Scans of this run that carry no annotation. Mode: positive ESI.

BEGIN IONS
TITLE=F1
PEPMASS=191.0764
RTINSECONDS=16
191.0764 100
122.9250 19
174.0114 5
173.0315 4
134.0209 3
173.0799 3
174.9944 3
189.1416 2
118.0872 2
145.0435 2
146.0148 2
185.9769 2
147.0022 1
175.0922 1
125.0318 1
END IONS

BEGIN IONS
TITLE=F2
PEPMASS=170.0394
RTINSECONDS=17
170.0409 100
152.0303 46
84.9602 8
151.0490 7
152.0692 7
97.0606 5
126.0646 5
134.0622 4
162.0065 4
165.0315 4
154.0181 3
153.0278 3
147.1129 3
142.0378 2
END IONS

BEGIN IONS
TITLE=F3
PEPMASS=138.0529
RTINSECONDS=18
138.0538 100
121.0406 18
130.0875 4
120.0822 3
95.0596 3
115.9809 2
116.0859 2
84.0467 2
129.0999 2
114.8987 2
116.0665 2
130.0583 1
END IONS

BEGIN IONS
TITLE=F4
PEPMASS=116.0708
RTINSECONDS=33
116.0699 100
115.0779 24
115.0391 9
116.3263 2
END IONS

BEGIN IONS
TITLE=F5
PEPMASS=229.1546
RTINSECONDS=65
229.1579 100
86.0950 12
129.1016 10
183.1135 9
84.0801 8
84.0446 8
212.1499 7
130.0956 7
212.0890 7
140.0919 6
116.0770 5
110.0682 5
186.9946 5
85.0373 5
177.1172 5
95.0605 5
138.0398 5
216.0732 5
210.0832 5
211.1137 5
209.1348 4
221.1091 4
END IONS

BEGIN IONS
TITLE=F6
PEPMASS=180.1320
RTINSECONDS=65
86.0969 100
180.1291 72
175.1178 72
157.1318 69
147.1151 51
130.0861 43
158.0708 37
172.1264 33
129.1039 28
158.0973 22
176.1031 21
135.0677 18
135.0300 17
176.0247 17
116.0728 16
143.0845 15
147.0832 15
121.9691 14
158.0148 14
110.0733 14
113.9599 14
138.0922 14
END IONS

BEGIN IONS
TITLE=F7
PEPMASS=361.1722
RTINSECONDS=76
188.0669 100
123.0564 24
361.1732 15
244.0950 13
144.0394 12
86.0969 12
359.2421 10
343.1638 7
113.0214 7
243.1339 7
126.0330 6
170.0555 6
187.1440 6
229.1204 5
343.1972 5
244.1374 5
342.1313 5
245.0858 5
359.0821 5
247.1250 4
88.0388 4
116.0739 4
END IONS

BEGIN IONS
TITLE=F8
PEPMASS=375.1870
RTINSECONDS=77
229.1239 100
204.1349 93
166.0846 92
129.1031 89
258.1076 72
187.1042 67
102.0557 66
84.0432 65
118.0748 56
373.2638 53
241.0848 51
86.0972 48
260.0979 48
284.0714 47
175.1183 44
242.0820 44
247.1257 44
358.1302 42
358.1505 42
244.1288 40
299.2029 39
127.0891 38
END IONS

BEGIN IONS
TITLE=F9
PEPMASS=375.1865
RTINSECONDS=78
375.1904 100
357.1747 71
167.0816 61
373.2091 57
166.0837 53
130.0507 51
258.1063 51
118.0843 49
373.2756 49
204.1327 48
136.0726 46
116.0711 43
358.1659 43
84.0454 41
120.0851 41
129.1034 35
187.1070 33
153.1026 33
203.1051 33
102.0541 32
231.0898 31
189.1289 30
END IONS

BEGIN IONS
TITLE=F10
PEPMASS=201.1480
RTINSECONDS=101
86.0964 100
175.1211 47
201.1472 42
87.1004 4
158.0949 4
185.1043 4
116.0704 4
199.1796 4
129.0987 4
156.1146 4
115.0857 3
176.1201 3
110.0711 2
194.1045 2
182.1634 2
195.9750 2
111.0959 1
114.1004 1
130.0983 1
195.0980 1
187.1164 1
186.2242 1
END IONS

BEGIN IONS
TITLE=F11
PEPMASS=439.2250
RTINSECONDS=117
354.1727 100
354.6725 31
171.1132 26
215.1398 24
143.1188 23
439.2232 20
227.1027 13
355.1761 11
110.0713 10
199.1076 9
389.6877 9
356.1467 7
396.1502 6
221.1018 5
144.1197 5
378.1435 4
267.1096 4
235.1167 4
86.0959 4
437.2377 4
212.1022 4
328.1851 4
END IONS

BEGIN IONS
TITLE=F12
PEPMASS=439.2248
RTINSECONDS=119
354.1722 100
354.6749 35
439.2260 29
171.1128 25
143.1179 23
215.1393 17
110.0710 17
227.1031 12
199.1082 8
355.1748 7
136.0755 6
356.1514 6
389.6969 5
116.0709 5
396.1506 5
378.1436 5
221.1062 5
437.2076 5
424.1479 5
267.1066 4
187.1084 4
120.0803 4
END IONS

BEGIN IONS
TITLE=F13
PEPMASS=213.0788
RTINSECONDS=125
160.0425 100
163.0881 62
106.0643 61
115.0211 59
87.0258 32
86.0955 21
164.0751 20
175.0900 19
191.0851 19
147.1105 18
175.1176 18
209.1010 17
132.0818 16
157.0752 16
107.0691 15
173.0753 14
192.0821 14
144.0801 13
114.0948 13
147.0744 13
190.0740 13
130.0851 12
END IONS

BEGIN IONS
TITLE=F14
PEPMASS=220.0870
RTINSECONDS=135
160.0434 100
177.1027 60
106.0651 54
87.0266 40
115.0204 39
205.0978 35
175.0870 20
203.0918 18
209.0900 18
157.0770 17
114.0366 15
220.0885 15
197.0833 15
211.0827 13
164.0728 12
192.1122 12
132.0809 12
133.0303 12
162.0396 10
192.0676 9
180.0904 9
171.0854 7
END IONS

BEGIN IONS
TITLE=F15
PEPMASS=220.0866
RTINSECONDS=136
160.0429 100
177.1034 61
106.0652 41
115.0212 34
209.0927 23
87.0262 22
197.0845 19
205.0970 19
203.0921 18
175.0871 18
157.0766 18
180.0890 13
220.0888 13
201.0660 11
192.1134 8
133.0317 8
114.0371 8
183.0760 7
107.0675 7
161.0477 7
146.0625 7
164.0696 7
END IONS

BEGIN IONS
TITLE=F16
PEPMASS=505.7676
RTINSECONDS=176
505.7669 100
136.0763 23
229.1549 22
86.0963 16
120.0801 13
503.7697 12
129.1022 11
252.1115 7
497.2554 6
235.0847 6
503.2575 5
503.3036 5
213.1260 5
201.1260 5
137.0750 4
215.1357 4
367.1317 4
253.0928 4
110.0714 3
214.1553 3
162.0656 3
197.1296 3
END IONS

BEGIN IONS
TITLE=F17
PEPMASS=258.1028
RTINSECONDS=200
160.0432 100
120.0817 68
254.1367 55
106.0645 46
87.0271 36
193.0771 26
253.1360 26
86.0944 21
199.1434 19
132.0789 16
199.0903 15
201.1379 15
158.0931 15
192.1087 15
202.1015 15
199.0562 14
241.1047 14
249.1548 14
129.0691 14
115.0188 13
236.1057 13
131.0629 13
END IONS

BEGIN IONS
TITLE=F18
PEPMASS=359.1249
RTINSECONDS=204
160.0437 100
137.0590 61
324.1360 31
86.0954 26
106.0645 25
114.0394 19
333.0891 18
341.1368 15
227.1737 13
128.0520 12
120.0819 12
175.0917 11
161.0465 10
146.0598 10
201.0682 10
357.1564 10
245.1300 9
174.0595 9
357.2441 8
329.1176 8
350.1130 8
199.1816 8
END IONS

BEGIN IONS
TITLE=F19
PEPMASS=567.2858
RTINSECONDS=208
567.2875 100
136.0753 73
293.1107 29
265.1180 27
437.2520 23
86.0970 20
564.3224 12
203.1207 11
235.1232 10
189.1305 10
106.0665 9
193.0979 9
350.1823 9
201.1251 8
147.0458 8
160.0448 8
207.1265 8
462.2711 8
126.0228 8
197.0843 8
229.1554 8
340.1937 8
END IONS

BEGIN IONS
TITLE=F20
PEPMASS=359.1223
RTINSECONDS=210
160.0431 100
106.0651 32
324.1388 31
333.0902 20
114.0369 18
201.0644 15
259.0711 12
174.0568 12
337.1288 12
161.0466 11
128.0535 10
175.0866 9
173.0718 8
307.1090 7
191.0842 7
146.0611 6
325.1425 6
115.0211 6
133.0314 5
350.1152 5
334.0912 5
132.0807 5
END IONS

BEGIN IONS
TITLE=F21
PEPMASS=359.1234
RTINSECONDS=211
160.0430 100
106.0650 28
324.1371 25
333.0899 22
114.0374 17
174.0594 12
337.1288 9
115.0216 9
191.0839 9
201.0673 8
175.0879 8
161.0449 7
87.0263 7
259.0717 7
307.1123 7
162.0392 6
128.0520 6
325.1375 5
189.0689 5
147.0921 4
173.0723 4
329.1158 4
END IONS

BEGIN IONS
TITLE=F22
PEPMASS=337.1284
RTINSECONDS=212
160.0432 100
324.1397 49
106.0645 37
337.1268 30
333.0941 27
115.0217 27
174.0589 21
191.0892 17
201.0683 15
86.0964 15
130.0637 14
280.1325 13
307.1087 13
213.0739 13
175.0790 12
335.0881 12
161.0460 12
329.1178 12
335.1674 11
229.1587 11
325.1335 11
173.0741 10
END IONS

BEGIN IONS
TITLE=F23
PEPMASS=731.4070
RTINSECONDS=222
731.4093 100
462.2673 21
517.2706 21
259.1781 16
215.1391 16
299.1708 14
370.2149 13
489.2802 12
362.2080 11
248.1369 11
728.4232 10
231.1140 10
276.1320 9
728.3948 9
727.8866 9
371.2068 8
216.1398 8
86.0939 8
472.2527 8
729.3331 7
229.1496 7
463.2727 7
END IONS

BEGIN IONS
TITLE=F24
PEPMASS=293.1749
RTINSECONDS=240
293.1753 100
173.0936 30
247.1678 30
229.1580 29
275.1654 23
277.2091 22
149.0959 20
248.1754 20
201.1612 18
110.0714 17
107.0856 16
95.0839 15
109.0988 15
142.0835 13
256.1663 13
185.1310 11
276.1630 11
161.0108 10
205.1170 10
253.1518 10
260.1915 10
274.1938 10
END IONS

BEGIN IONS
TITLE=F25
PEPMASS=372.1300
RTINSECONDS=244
350.1408 100
160.0434 97
333.0921 61
86.0963 57
217.0974 32
114.0378 28
177.1020 27
370.3515 25
120.0833 23
351.1390 23
128.0533 23
174.0569 23
189.1017 23
146.1184 21
259.0653 20
160.1356 18
203.0830 18
106.0642 16
370.2630 15
209.1217 15
191.1044 14
224.1720 14
END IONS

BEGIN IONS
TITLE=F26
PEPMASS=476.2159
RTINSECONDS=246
213.1239 100
164.0376 20
267.1746 19
249.1634 11
313.1786 11
122.0285 10
214.1268 7
301.0706 6
117.0364 5
119.0857 5
120.0784 5
268.1767 5
211.1148 5
146.0281 5
295.1660 5
86.0954 4
116.0740 4
474.3468 4
462.2654 4
430.2049 4
129.0703 3
474.2556 3
END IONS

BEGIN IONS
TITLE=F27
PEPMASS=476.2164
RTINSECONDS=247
213.1237 100
164.0383 36
267.1751 18
214.1270 11
313.1797 10
249.1668 9
117.0376 7
122.0265 7
474.2413 5
474.3458 5
462.2670 4
130.0504 4
187.1122 4
86.0953 4
295.1679 4
268.1747 4
125.0944 3
120.0803 3
204.0820 3
299.1435 3
193.1019 3
201.1058 3
END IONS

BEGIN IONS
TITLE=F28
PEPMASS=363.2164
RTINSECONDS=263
363.2202 100
348.1858 33
167.0353 29
361.2034 25
287.0896 23
299.1990 22
159.0797 22
167.0735 19
309.1890 17
327.1953 16
121.0666 15
120.0818 15
345.2044 14
115.0779 14
205.1210 13
147.0800 13
159.1183 13
207.1767 12
131.0833 12
361.1766 12
224.1549 12
328.1956 12
END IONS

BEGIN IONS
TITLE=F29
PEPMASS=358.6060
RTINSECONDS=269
160.0434 100
106.0639 29
324.1376 20
174.0603 15
114.0382 12
128.0541 12
147.0926 11
105.0342 10
333.0841 10
175.0868 8
342.1675 8
277.2224 7
295.1153 6
162.0368 6
286.1889 6
87.0238 6
279.1162 6
132.0814 5
251.1663 5
95.0891 5
311.1996 5
356.1969 5
END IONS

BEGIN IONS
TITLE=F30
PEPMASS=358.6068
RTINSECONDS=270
160.0431 100
106.0642 34
105.0361 20
114.0368 15
324.1393 13
161.0473 11
162.0429 9
307.1067 9
174.0626 8
333.0887 8
191.0851 8
201.0685 7
118.0662 6
280.1294 6
129.0689 6
349.0938 6
301.1340 6
314.2384 6
115.0397 5
335.0926 5
137.0636 5
235.0744 5
END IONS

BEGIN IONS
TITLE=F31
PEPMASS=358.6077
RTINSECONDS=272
160.0424 100
106.0665 20
333.0883 18
105.0343 15
128.0531 10
179.1431 10
162.0372 10
356.2428 9
202.2151 7
114.0414 7
342.2075 7
353.8385 6
174.0585 6
87.0264 6
201.0624 6
191.0841 5
356.3189 5
82.0746 5
323.1180 5
350.1040 5
325.1467 5
153.1272 5
END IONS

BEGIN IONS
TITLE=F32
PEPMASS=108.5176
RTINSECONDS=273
98.5117 100
90.1821 13
89.5068 11
98.7215 5
END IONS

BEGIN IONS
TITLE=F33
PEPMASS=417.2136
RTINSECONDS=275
223.1700 100
239.1637 59
163.0745 45
86.0962 43
402.1937 43
398.1962 40
130.0493 39
120.0800 34
235.1695 34
402.2244 33
241.1762 26
195.1024 25
270.1462 25
337.1590 25
121.0984 24
149.1314 24
399.2332 24
224.1793 23
203.0629 22
255.1573 22
152.0616 22
353.2050 22
END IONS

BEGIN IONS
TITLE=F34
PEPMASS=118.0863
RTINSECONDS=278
118.0877 100
116.9716 15
117.9401 11
END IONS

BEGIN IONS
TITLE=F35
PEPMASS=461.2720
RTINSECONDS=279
461.2723 100
389.2510 28
390.2587 9
126.0239 4
155.1015 3
303.2299 3
331.2060 3
221.1509 3
177.1111 3
201.1663 3
177.1329 2
459.2576 2
136.0769 2
391.2570 2
86.0939 2
459.2156 2
160.0452 2
161.0993 2
146.0618 2
442.2559 2
441.2500 2
124.0840 2
END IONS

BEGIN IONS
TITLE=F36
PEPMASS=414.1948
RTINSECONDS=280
195.1024 100
177.0923 77
180.0338 29
237.1864 23
86.0961 16
162.0241 13
412.2563 13
251.1640 11
120.0122 10
95.0883 10
130.0511 9
173.1320 9
141.0150 9
120.0825 9
164.0341 7
233.1516 7
133.0993 7
398.1955 7
414.1947 7
181.0891 6
132.0999 6
167.0929 6
END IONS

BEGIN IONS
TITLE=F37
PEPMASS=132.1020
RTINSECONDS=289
86.0956 100
132.1001 64
87.0975 12
115.9639 8
END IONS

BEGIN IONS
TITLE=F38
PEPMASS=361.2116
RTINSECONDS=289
359.2677 100
116.0715 84
230.1238 64
202.1193 63
361.2074 53
167.0706 49
231.1213 46
126.0229 34
163.1530 32
359.2010 30
86.0987 30
343.1972 30
160.0382 28
140.0810 27
132.1016 26
234.1275 24
223.1642 23
341.2274 23
342.1833 20
191.1486 19
301.1622 19
81.0695 19
END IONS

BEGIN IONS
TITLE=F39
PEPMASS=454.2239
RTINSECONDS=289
454.2243 100
390.2286 37
344.2206 27
160.0410 19
433.1607 18
452.3132 17
86.0965 15
436.2231 14
120.0825 14
99.0797 12
229.1586 12
173.1290 12
391.2375 11
157.0990 10
437.2503 10
333.0891 9
164.0305 9
176.1067 9
253.0790 9
161.0914 9
188.1115 9
351.1837 9
END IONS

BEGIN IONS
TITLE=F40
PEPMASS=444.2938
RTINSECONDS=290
444.2966 100
204.0873 10
145.1241 9
409.2739 9
131.0861 8
133.1051 8
173.1271 8
95.0856 7
126.0217 7
398.2302 7
165.0955 7
428.2733 6
126.0531 6
189.1637 6
120.0776 6
161.0943 6
97.1004 5
109.1005 5
160.0398 5
275.2057 5
285.1810 5
407.2467 5
END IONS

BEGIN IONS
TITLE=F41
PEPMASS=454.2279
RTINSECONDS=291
454.2268 100
390.2292 66
433.1535 19
391.2288 18
433.3093 18
99.0767 18
369.1995 18
344.2274 15
120.0817 15
452.2476 14
360.2131 14
148.1176 13
351.1904 13
374.1186 13
176.1085 13
436.2244 12
217.1205 11
276.1873 11
110.0695 11
271.2080 11
173.1375 11
452.3059 11
END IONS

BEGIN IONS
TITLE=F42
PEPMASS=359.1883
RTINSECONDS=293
359.1901 100
230.1209 48
202.1273 45
95.0853 35
277.2224 34
135.1191 32
357.2827 31
116.0727 26
105.0697 25
147.1195 25
85.0288 19
160.0439 18
155.1433 17
339.2260 17
163.1441 17
215.1214 17
125.0663 16
209.0599 16
265.2484 16
129.0707 15
187.0898 15
357.1764 15
END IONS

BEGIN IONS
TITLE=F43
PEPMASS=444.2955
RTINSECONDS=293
444.2952 100
204.0916 21
86.0961 13
442.2268 12
159.1192 11
139.0771 10
280.1535 10
441.3094 10
125.0598 10
249.1647 9
137.1355 9
157.1039 9
161.0948 9
144.1037 9
319.2288 9
429.2301 9
428.2704 8
130.0415 8
221.1524 8
138.0592 8
235.1459 8
237.1505 8
END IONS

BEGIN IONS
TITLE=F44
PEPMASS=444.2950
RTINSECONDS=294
444.2945 100
86.0964 22
427.2803 18
85.0283 16
273.1242 16
322.1504 16
95.0857 15
267.1609 14
197.1327 13
160.0416 13
169.1188 13
136.8883 12
251.1753 12
406.2026 12
312.1859 12
133.0981 12
398.2353 12
137.1349 12
398.1606 12
305.0458 11
136.0819 11
327.1375 11
END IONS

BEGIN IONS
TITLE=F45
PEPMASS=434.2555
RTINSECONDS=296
434.2572 100
295.2260 33
432.3154 22
173.1208 22
277.2154 20
432.2439 16
417.3361 15
119.0867 14
416.2491 13
414.2316 12
116.0697 10
417.2596 10
151.0769 10
195.1409 10
179.0907 10
122.0246 10
418.2600 8
414.3050 8
185.1287 8
351.1837 8
399.3186 8
413.3035 7
END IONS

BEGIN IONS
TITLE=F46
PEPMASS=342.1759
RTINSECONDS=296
342.1763 100
235.1191 43
133.1046 40
305.1807 40
289.1853 39
259.1672 24
160.0478 22
178.1152 21
325.2112 21
201.1605 20
241.1618 20
238.1841 19
323.1836 19
305.1042 19
161.1337 18
135.1140 17
262.1836 17
163.1129 16
95.0880 16
205.1237 16
211.1230 15
335.1927 15
END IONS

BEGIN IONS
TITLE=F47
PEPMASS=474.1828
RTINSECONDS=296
472.3230 100
160.0420 97
451.1319 67
293.2153 56
472.2892 51
349.1452 50
367.1483 50
171.1184 43
449.1266 40
81.0694 37
311.2212 36
335.1507 33
251.1793 31
132.0823 31
299.2051 30
398.2231 29
275.2056 28
331.1362 26
163.1108 26
244.0984 24
291.1973 24
351.1545 24
END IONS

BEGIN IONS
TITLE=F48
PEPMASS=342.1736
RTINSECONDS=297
342.1719 100
325.2004 47
289.1758 44
307.1960 35
261.1866 34
305.1743 30
230.1193 29
235.1165 29
133.0632 28
86.0953 26
220.1682 26
221.1558 26
133.1023 26
326.1608 24
203.1100 24
240.1992 22
97.0089 21
223.1715 21
122.0235 20
189.0952 19
222.1595 19
237.1313 19
END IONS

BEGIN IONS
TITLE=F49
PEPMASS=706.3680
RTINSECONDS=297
330.1728 100
225.1290 28
331.1798 13
312.1612 12
209.1550 9
141.1270 7
157.1049 6
313.1551 5
201.1234 5
266.1528 5
332.1915 5
284.1653 5
258.1599 5
214.1217 4
359.1878 4
443.7728 4
239.1201 4
227.1380 4
86.0959 3
375.2101 3
189.1392 3
159.1142 3
END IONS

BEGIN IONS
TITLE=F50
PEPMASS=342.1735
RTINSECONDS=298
342.1737 100
221.1557 19
83.0850 19
326.2028 17
307.1892 15
131.0845 13
97.0309 12
230.1198 11
235.1186 11
323.1895 11
79.0563 11
298.1837 11
306.1760 10
222.1890 10
195.1699 9
227.1553 9
237.1273 9
142.1624 9
119.0881 9
167.0874 9
304.1593 9
312.1165 8
END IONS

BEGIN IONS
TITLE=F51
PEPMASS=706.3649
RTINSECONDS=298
330.1716 100
225.1328 28
208.1695 12
285.1358 11
333.0886 9
332.1750 8
215.1407 8
211.1530 8
359.1909 8
331.1797 7
704.3965 7
375.2166 7
244.1384 7
330.1230 7
351.1797 6
378.1987 6
312.1618 6
136.0708 6
209.1536 6
333.1547 6
692.4139 6
178.0920 5
END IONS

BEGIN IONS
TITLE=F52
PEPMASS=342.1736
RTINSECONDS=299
342.1741 100
325.2050 41
237.1330 40
307.1870 38
221.1593 32
239.1448 30
324.1570 29
235.1159 28
139.0231 27
147.1145 24
296.1676 24
107.0848 23
323.1765 23
183.1166 22
259.1666 22
135.0793 21
133.0651 21
238.1779 20
287.1629 20
95.0848 19
119.0881 19
205.1217 19
END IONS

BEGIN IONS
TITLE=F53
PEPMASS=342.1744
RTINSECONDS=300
327.1633 100
325.2043 95
324.1641 79
307.1938 78
235.1163 74
145.1046 69
107.0847 65
220.1699 65
160.0457 63
289.1825 63
115.0571 62
207.1228 62
223.1697 55
237.1260 55
279.1972 52
125.0090 50
238.1674 50
253.1264 49
95.0834 47
161.1273 47
262.1471 46
324.1934 46
END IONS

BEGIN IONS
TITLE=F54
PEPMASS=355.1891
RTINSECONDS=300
355.1913 100
133.1019 15
336.1565 15
135.1192 14
321.2057 14
120.0822 13
300.1311 13
160.0521 12
213.1622 11
273.1837 11
335.1473 11
353.1485 11
177.0128 11
312.1946 11
349.1708 11
179.1096 10
233.1250 10
253.1719 10
152.1024 10
338.1480 10
269.1412 10
288.1040 10
END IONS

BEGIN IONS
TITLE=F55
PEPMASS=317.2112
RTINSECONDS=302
315.1995 100
212.1488 61
226.2192 58
299.1385 56
133.1033 49
209.1349 48
258.1515 43
269.1909 42
183.0999 41
255.2125 41
163.1154 37
306.6778 34
299.2001 33
210.0909 32
298.1862 32
223.0919 31
271.2178 31
297.1934 31
169.1115 31
178.0771 31
298.2744 31
86.0972 30
END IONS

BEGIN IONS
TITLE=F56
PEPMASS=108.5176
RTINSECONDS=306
87.0036 100
96.0142 56
97.0061 31
95.0127 22
END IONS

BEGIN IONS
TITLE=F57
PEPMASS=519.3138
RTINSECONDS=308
519.3123 100
447.2916 44
448.2957 7
126.0213 4
149.1339 4
136.0741 4
163.1144 4
337.2452 4
189.0978 3
517.2745 3
209.1400 3
463.2718 3
143.0894 3
160.0461 3
231.1816 3
317.1679 3
301.2134 3
516.3777 3
452.2939 3
305.2070 3
517.2097 3
138.1371 3
END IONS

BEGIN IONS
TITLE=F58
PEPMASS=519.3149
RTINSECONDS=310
519.3153 100
447.2928 41
448.2982 9
383.1453 3
517.3847 3
86.0966 3
462.2636 2
148.1167 2
517.2935 2
389.2532 2
337.2602 2
125.0974 2
135.1147 2
173.1295 2
449.3011 2
145.1051 2
374.2503 2
500.3263 2
516.3057 2
191.1114 1
509.7431 1
294.1873 1
END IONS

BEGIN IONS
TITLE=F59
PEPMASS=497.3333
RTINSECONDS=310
131.0710 100
117.0928 20
103.0746 14
495.2824 13
189.1112 12
305.1945 11
451.1644 10
86.0977 10
250.1685 9
488.2521 8
221.1491 7
261.1452 7
213.1270 7
337.2499 7
480.2741 7
130.0482 7
173.1310 7
495.3291 7
175.1327 7
464.2786 7
135.1161 6
478.2580 6
END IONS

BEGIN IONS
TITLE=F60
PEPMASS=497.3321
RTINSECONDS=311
131.0699 100
189.1127 14
247.1524 14
147.1136 14
462.2673 12
495.2603 11
160.0449 10
305.2003 9
494.3112 9
161.0946 9
86.0955 9
175.1345 9
463.2748 9
137.0599 8
126.0198 8
110.0713 7
464.2842 7
479.3171 7
495.3059 7
120.0799 7
351.1825 7
117.0945 7
END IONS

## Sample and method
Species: Mus musculus
Instrument: maXis
Preparation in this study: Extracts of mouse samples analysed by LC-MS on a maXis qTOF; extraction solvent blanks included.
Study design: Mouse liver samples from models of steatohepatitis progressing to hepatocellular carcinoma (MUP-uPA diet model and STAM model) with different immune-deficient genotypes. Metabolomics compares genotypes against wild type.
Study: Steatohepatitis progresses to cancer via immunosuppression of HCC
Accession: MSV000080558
